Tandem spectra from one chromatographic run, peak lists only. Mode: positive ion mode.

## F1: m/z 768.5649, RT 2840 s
strong (>30%): 184.073 551.504
medium (5-30%): 313.275
weak (<5%): 239.237 627.549

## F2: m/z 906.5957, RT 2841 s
strong (>30%): 355.095 429.113 825.609 848.646 861.219 888.677 889.788
medium (5-30%): 341.076 586.588 601.655 605.606 633.641 843.742 846.818

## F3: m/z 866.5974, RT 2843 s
strong (>30%): 258.052 577.564 609.473 681.609 765.628 803.504 848.697
medium (5-30%): 622.590 623.729 627.632 676.734 785.591 808.573 849.835

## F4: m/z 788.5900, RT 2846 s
strong (>30%): 603.570 730.661
medium (5-30%): 184.035 616.561 647.596 732.499 770.755
weak (<5%): 210.946 506.388 617.628 690.631 728.609 771.614

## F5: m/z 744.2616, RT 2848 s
strong (>30%): 429.094 445.117 667.189 681.222
medium (5-30%): 184.047 281.007 297.029 341.075 355.072 371.108 519.136 651.104 684.570
weak (<5%): 223.062

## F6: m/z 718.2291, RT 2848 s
strong (>30%): 184.073
medium (5-30%): 117.031 171.098 355.071 357.069 442.416 667.877 676.582
weak (<5%): 198.249 437.399

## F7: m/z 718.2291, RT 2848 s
strong (>30%): 429.113 431.107 447.135 669.266 683.207
medium (5-30%): 184.010 355.146 357.166 371.150 373.249 430.117 445.198 446.235 668.552

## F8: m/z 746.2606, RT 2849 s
strong (>30%): 431.110 575.518
medium (5-30%): 184.058 355.163 371.218 373.179 429.154 430.118 445.261 446.190 447.116 669.175 683.363 728.518

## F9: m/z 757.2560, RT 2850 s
strong (>30%): 184.074
medium (5-30%): 185.077 186.078
weak (<5%): 202.176 224.923 245.104 265.821 330.957 380.243 415.045 486.652 515.906 572.285 651.323

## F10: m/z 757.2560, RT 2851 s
strong (>30%): 184.007 698.508
medium (5-30%): 185.064 186.100 500.354 578.586 693.625 694.567 697.522 699.504 711.651 738.963 739.686
weak (<5%): 640.687

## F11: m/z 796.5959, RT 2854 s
strong (>30%): 579.527
medium (5-30%): 184.073 339.290 577.519 578.523 625.520
weak (<5%): 95.086 109.101 265.253 266.256 313.275 314.278 340.294 341.296

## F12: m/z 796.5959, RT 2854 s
strong (>30%): 578.646 579.571
medium (5-30%): 577.614 625.587
weak (<5%): 580.515

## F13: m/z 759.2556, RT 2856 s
strong (>30%): 183.992
medium (5-30%): 184.916 281.086 282.135 429.129 430.190 503.299 504.154 697.273 700.368 703.572 714.182 740.682 741.898

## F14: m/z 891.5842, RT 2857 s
strong (>30%): 219.142 564.411 628.717 631.690 706.695 799.617 809.602 856.815 873.112 873.791 874.741
medium (5-30%): 578.546 629.707 846.722

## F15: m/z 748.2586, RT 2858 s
strong (>30%): 183.972 357.135 430.138 431.074 432.180 433.064 447.078 448.122 449.137 576.507 649.540 671.286 685.210 730.537

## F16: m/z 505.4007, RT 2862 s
strong (>30%): 460.379 487.502 489.239
medium (5-30%): 281.058 282.122 283.007 417.074 442.420 445.289 459.554 463.460 469.341 488.384 497.148

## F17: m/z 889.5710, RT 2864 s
strong (>30%): 628.615 629.574
medium (5-30%): 627.633 831.717 871.562
weak (<5%): 341.306 342.256 343.299 344.378 585.407 630.445 704.700 813.674 872.555

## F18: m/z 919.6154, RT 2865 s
strong (>30%): 624.529
medium (5-30%): 219.166 579.447 623.810 799.561
weak (<5%): 346.221 362.204 564.489 659.580 743.592 787.656 798.630 901.699

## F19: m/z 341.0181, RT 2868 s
strong (>30%): 95.080 97.111 109.110 267.219 285.277 323.257 324.928
medium (5-30%): 81.099 83.108 111.083 123.112 137.106 281.236 322.319

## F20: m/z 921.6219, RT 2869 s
strong (>30%): 625.459 626.459
medium (5-30%): 219.133 220.184 362.246 580.519 624.432 661.582 735.590 801.538 858.820 889.584 903.841 904.666

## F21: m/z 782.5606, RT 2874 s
strong (>30%): 183.998
medium (5-30%): 185.005 185.992 422.332 564.386
weak (<5%): 260.112 346.158 565.558 641.557 764.550 782.558

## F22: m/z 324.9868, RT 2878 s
strong (>30%): 307.194
medium (5-30%): 141.026 151.143 213.071 251.103 265.159 267.270 280.231 283.104 289.230 293.221 306.268 308.164
weak (<5%): 282.193

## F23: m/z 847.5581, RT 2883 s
strong (>30%): 183.983 662.713 675.631 829.724
medium (5-30%): 507.328 576.575 601.586 602.595 603.687 749.656 766.677 787.521 788.603 830.786

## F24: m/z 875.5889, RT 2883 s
strong (>30%): 100.112 219.174
medium (5-30%): 163.113 184.074 193.122 217.159 307.117 346.179 362.172 363.180 577.521 783.521 793.488 799.513

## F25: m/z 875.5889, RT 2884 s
strong (>30%): 624.399 799.545
medium (5-30%): 219.094 346.141 362.186 564.306 577.515 579.322 742.418 743.429 783.452 828.686
weak (<5%): 604.609 787.597

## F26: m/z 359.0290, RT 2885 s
strong (>30%): 314.204 341.194
medium (5-30%): 115.131 147.092 283.285 296.157 299.190 301.229 313.334 315.170 317.034 342.140 343.126 350.120

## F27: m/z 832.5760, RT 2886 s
strong (>30%): 183.998
medium (5-30%): 185.007 185.994 355.007 647.528
weak (<5%): 814.857

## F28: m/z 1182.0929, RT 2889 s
strong (>30%): 601.135 701.080 1165.141
medium (5-30%): 573.084 673.180 1163.224 1164.325
weak (<5%): 602.114 702.037 1166.033

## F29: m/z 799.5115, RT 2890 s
strong (>30%): 219.175 234.162 363.180
medium (5-30%): 163.112 184.074 206.167 219.138 307.117
weak (<5%): 177.092 178.099 191.143 195.003 203.143 222.162

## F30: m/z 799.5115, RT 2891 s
strong (>30%): 581.352 743.470
medium (5-30%): 307.058 363.132 525.295 687.372
weak (<5%): 219.108 469.232 604.597 631.434 742.304

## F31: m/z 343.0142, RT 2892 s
strong (>30%): 325.245 327.021 328.007
medium (5-30%): 95.123 119.043 123.010 151.088 231.112 240.267 243.204 268.091 285.286 298.230 326.136

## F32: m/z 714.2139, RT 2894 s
strong (>30%): 355.028 371.070 655.517
medium (5-30%): 573.603 696.302
weak (<5%): 266.969 373.053 447.048 507.079 531.430 669.202

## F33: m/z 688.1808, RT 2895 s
strong (>30%): 355.070 356.071 357.068 547.472
medium (5-30%): 184.074 203.956 223.064 234.148 285.008 287.007 299.061 301.059 341.005 600.232

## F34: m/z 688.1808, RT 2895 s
strong (>30%): 355.067 357.068 371.080 372.098 373.098 547.514
medium (5-30%): 356.087 670.565 671.384
weak (<5%): 374.238 375.143 431.176 548.239 632.444

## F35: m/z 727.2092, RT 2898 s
strong (>30%): 667.479 668.494 682.507
medium (5-30%): 184.041 543.475 544.546 629.714 681.633 683.557 709.659
weak (<5%): 591.583 607.613 664.600 669.587

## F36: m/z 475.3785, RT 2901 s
strong (>30%): 99.049 141.048 155.081 169.123 289.084 303.124 307.138 317.159 321.239 335.193
medium (5-30%): 85.095 113.058 419.257 457.388

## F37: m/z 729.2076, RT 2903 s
strong (>30%): 184.128
medium (5-30%): 185.088 588.624 630.623 631.552 669.633 670.476 684.702 711.555
weak (<5%): 295.197 545.548 650.477 686.952 707.495

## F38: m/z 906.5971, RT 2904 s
strong (>30%): 286.981 355.094 429.074 601.619 848.608 888.834
medium (5-30%): 356.160 627.607 721.653 830.881 849.372 863.933 888.208 889.831

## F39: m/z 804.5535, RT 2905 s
strong (>30%): 184.030
medium (5-30%): 744.629 745.600 786.683
weak (<5%): 503.216 619.544 620.591 663.562 741.247 785.718

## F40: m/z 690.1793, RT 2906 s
strong (>30%): 184.034 357.084 372.175 373.120 374.106 375.063
medium (5-30%): 355.053 356.121 358.040 359.014 371.095 549.621 671.663 672.734

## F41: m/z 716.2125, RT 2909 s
strong (>30%): 184.052 355.050 356.072 357.087 371.143 372.127 373.068 575.610
medium (5-30%): 268.021 547.568 573.712 656.508 667.299 671.193

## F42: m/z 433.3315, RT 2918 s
strong (>30%): 85.117 127.061 141.050 275.129 289.087 293.151 320.912 322.946
medium (5-30%): 148.965 307.182 319.009 345.016 415.435
weak (<5%): 211.007

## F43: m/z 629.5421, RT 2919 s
strong (>30%): 341.326 342.306 343.297
medium (5-30%): 270.292 611.473
weak (<5%): 203.123 204.125 269.223 271.257 344.282 396.376 612.512

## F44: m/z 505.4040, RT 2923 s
strong (>30%): 445.220 460.325 487.478
medium (5-30%): 283.145 335.213 343.096 364.325 429.316 442.317 446.925 459.363 469.421 488.384 489.135

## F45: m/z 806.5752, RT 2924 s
strong (>30%): 184.025
medium (5-30%): 389.319 418.270 788.574
weak (<5%): 185.027 621.612 747.584

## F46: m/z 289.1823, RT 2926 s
strong (>30%): 106.059 271.257 272.203
medium (5-30%): 178.990 215.144 228.253 229.145 231.194 243.202 244.171 247.191 253.249 254.207 261.188

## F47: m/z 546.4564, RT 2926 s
strong (>30%): 100.112
medium (5-30%): 528.478
weak (<5%): 121.066 123.081 184.072 249.313

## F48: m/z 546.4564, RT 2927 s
strong (>30%): 447.281 528.464 529.428
medium (5-30%): 361.406 483.312 486.403 501.192 510.520
weak (<5%): 255.267 414.298 448.660 449.289 465.296 488.330

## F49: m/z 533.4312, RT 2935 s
strong (>30%): 488.363 515.448 516.331
medium (5-30%): 307.231 339.135 371.153 403.347 435.496 459.439 473.384 475.462 477.311 487.439 517.408

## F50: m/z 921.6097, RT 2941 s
strong (>30%): 467.266 921.612
medium (5-30%): 219.175 338.249 485.277 685.434 703.444
weak (<5%): 96.081 311.238 411.204 865.549 903.602

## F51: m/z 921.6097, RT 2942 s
strong (>30%): 467.249
medium (5-30%): 338.241 685.438 703.447 903.632
weak (<5%): 411.165 468.155 865.620

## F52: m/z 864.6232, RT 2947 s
strong (>30%): 679.530 779.619 806.699 846.625
medium (5-30%): 184.032 355.064 563.166 568.409 766.688 777.580 801.860 804.569 805.600 847.763

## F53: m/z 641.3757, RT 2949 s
strong (>30%): 195.005 578.567 623.579
medium (5-30%): 341.290 447.382 536.209 543.643 565.477 577.681 583.411 595.728 596.689 622.884 624.540

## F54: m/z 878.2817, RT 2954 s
strong (>30%): 355.023 445.101 815.234
medium (5-30%): 266.972 281.076 297.072 340.944 371.070 429.060 503.067 519.141 577.119 814.175 819.604

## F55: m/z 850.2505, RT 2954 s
strong (>30%): 355.016 815.070
medium (5-30%): 281.033 341.026 370.996 429.059 445.084 503.094 519.121 577.107
weak (<5%): 266.925 297.099 593.112 813.627

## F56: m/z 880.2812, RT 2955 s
strong (>30%): 355.072 356.095 357.043 817.177
medium (5-30%): 281.104 371.206 373.131 429.158 431.174 447.140 503.253 504.228 505.150 816.120

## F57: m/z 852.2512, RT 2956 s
strong (>30%): 817.134
medium (5-30%): 281.090 355.057 356.085 357.114 371.181 429.132 431.234 445.183 447.177 503.156 505.097 579.122
weak (<5%): 577.233

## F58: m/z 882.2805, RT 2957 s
strong (>30%): 355.076 356.053 357.015 358.075 447.090 819.167
medium (5-30%): 281.127 359.100 371.157 372.030 373.096 431.139 506.167 818.149

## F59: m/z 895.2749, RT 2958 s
strong (>30%): 613.685 635.669 651.775 710.741 712.534 808.583 815.360 834.668 836.547 837.808 850.906 876.737 877.739 879.401

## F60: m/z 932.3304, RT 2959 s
strong (>30%): 286.951 627.591
medium (5-30%): 668.630 672.670 869.871 872.618 914.523 916.558
weak (<5%): 288.072 644.536 873.425 874.631 885.834 887.655

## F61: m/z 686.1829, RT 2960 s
strong (>30%): 184.073 223.064 299.062 355.070
medium (5-30%): 225.043 264.269 281.052 285.010 341.019 359.029 429.090 626.492
weak (<5%): 104.107 185.077

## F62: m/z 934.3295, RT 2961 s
strong (>30%): 629.739
medium (5-30%): 283.124 287.009 605.747 623.648 627.540 628.815 635.708 674.596 762.672 780.428 874.764 878.665 916.575

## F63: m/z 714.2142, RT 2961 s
strong (>30%): 184.073
medium (5-30%): 223.066 281.051 299.063 355.071 573.492
weak (<5%): 104.108 109.102 125.000 146.983 225.046 285.010 371.731 434.652

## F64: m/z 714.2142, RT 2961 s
strong (>30%): 355.036 371.163 573.510
medium (5-30%): 184.056 655.491 696.518
weak (<5%): 266.956 373.118 429.143 445.161 531.569 574.342 654.499 685.064

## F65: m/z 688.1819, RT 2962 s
strong (>30%): 184.073 223.064 355.070 357.068 628.505
medium (5-30%): 225.046 281.051 283.048 285.011 299.062 300.062 301.059 356.071 629.512

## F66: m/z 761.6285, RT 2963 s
strong (>30%): 184.002 620.537 718.479 743.450
medium (5-30%): 185.094 506.161 523.367 576.545 578.503 621.593 702.384 725.606 744.415
weak (<5%): 703.545

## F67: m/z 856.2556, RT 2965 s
strong (>30%): 184.073
weak (<5%): 125.000

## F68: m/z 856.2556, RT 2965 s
strong (>30%): 856.268
medium (5-30%): 184.026 821.224
weak (<5%): 355.191 357.078 358.075 359.089 433.126 449.225 507.148 671.642 769.539 819.923 837.968

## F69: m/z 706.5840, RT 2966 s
strong (>30%): 184.074
medium (5-30%): 185.077 186.078
weak (<5%): 125.000 187.082

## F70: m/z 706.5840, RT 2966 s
strong (>30%): 184.005 184.970
medium (5-30%): 185.990 688.582
weak (<5%): 186.987

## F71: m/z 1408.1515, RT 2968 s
strong (>30%): 703.615 704.609 705.594 886.711 887.679 888.645
weak (<5%): 686.594 687.648 717.647 718.744 719.747

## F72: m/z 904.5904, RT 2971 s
strong (>30%): 644.592 845.499 886.653
medium (5-30%): 605.559 645.460 786.500 844.563 846.618 860.563 868.411 872.559 875.107 885.907 887.596

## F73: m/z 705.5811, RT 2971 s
strong (>30%): 184.073
medium (5-30%): 185.077 186.078
weak (<5%): 125.000

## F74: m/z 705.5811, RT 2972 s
strong (>30%): 184.037 184.993
medium (5-30%): 186.030 687.623

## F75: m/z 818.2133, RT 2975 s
strong (>30%): 184.022 633.630 799.706 800.724
medium (5-30%): 400.365 416.491 418.426 632.684 677.615 717.486 758.637 759.541 782.776 783.673

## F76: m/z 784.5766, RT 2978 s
strong (>30%): 183.983
medium (5-30%): 184.979 185.999 766.689
weak (<5%): 400.425 521.442 643.481 725.495 726.574 765.765

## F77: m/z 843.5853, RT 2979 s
strong (>30%): 184.073
medium (5-30%): 185.077 221.069
weak (<5%): 104.107 153.173 186.078 193.037 252.217 297.275 300.245 382.462 727.452 790.289 811.010

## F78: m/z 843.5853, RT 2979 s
strong (>30%): 573.428 658.711 825.812
medium (5-30%): 183.974 572.356 583.625 628.684 651.714 783.686 784.677 807.807 811.673 825.050 826.621

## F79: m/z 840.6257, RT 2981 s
strong (>30%): 655.669 782.617
medium (5-30%): 183.998 570.467 822.714
weak (<5%): 185.038 544.403 554.410 653.693 654.666 657.714 781.639 808.728 822.031

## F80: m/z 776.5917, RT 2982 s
strong (>30%): 183.993 635.534 758.617
medium (5-30%): 591.639 593.521 717.551 718.616 741.346
weak (<5%): 392.257 497.365 498.347 636.468 757.906 759.576

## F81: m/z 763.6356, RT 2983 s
strong (>30%): 184.019 578.543 622.492 745.585
medium (5-30%): 185.036 479.286 577.563 621.476 623.568 666.596 703.610 704.583 705.683 746.558

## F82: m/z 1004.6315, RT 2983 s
strong (>30%): 986.100 986.845
medium (5-30%): 617.962 657.364 860.613 865.637 880.812 904.873 917.359 923.762 926.723 941.895 944.571 968.643

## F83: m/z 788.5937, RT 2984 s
strong (>30%): 603.622 647.580
medium (5-30%): 184.029 729.544 730.684 770.699
weak (<5%): 550.442 745.513 752.840 769.768

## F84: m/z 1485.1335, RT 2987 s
strong (>30%): 703.626 782.658 965.710
medium (5-30%): 796.661 964.976
weak (<5%): 685.719 704.698 717.640 780.621 781.721 783.330 963.684 966.453

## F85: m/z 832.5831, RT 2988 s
strong (>30%): 183.986
medium (5-30%): 184.881 355.035 647.610 773.590 813.724 814.720
weak (<5%): 281.093 503.057 745.483 772.044 772.767 774.587 796.656

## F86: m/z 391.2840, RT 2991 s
strong (>30%): 148.993 279.104
medium (5-30%): 71.095 113.068 166.952 261.089 373.310
weak (<5%): 355.327 391.284

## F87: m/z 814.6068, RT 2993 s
strong (>30%): 629.582 673.543 756.583
medium (5-30%): 184.087 544.336 627.710 628.579 796.687
weak (<5%): 630.661 674.440 755.560 782.628 796.019

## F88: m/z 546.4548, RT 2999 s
strong (>30%): 447.315 528.404 529.420
medium (5-30%): 483.312 488.447 501.347 510.508
weak (<5%): 361.392 409.325 465.305 486.416 487.177 500.600 514.504

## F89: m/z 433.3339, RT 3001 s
strong (>30%): 98.984
medium (5-30%): 149.023 208.953 210.950
weak (<5%): 414.337 415.342

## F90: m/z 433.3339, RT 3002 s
strong (>30%): 127.062 141.048 275.090 289.129 293.155 307.235 320.916 322.930 415.372
medium (5-30%): 85.084 99.122 149.003 414.450 416.312

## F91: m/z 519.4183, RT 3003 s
strong (>30%): 501.439 502.486
medium (5-30%): 280.302 460.314 474.343 500.539 503.337
weak (<5%): 264.180 281.137 456.313 459.399 461.480 475.277 483.571

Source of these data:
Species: Mus musculus
Acquired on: LTQ Orbitrap Velos Pro
Run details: time: 2 days; method: lipidomics LC-MS/MS positive mode, LTQ Orbitrap Velos Pro; material: lung
Dataset: Mouse lung lipidomics response to a wild type infectious clone of H7N9 Influenza virus and mutants
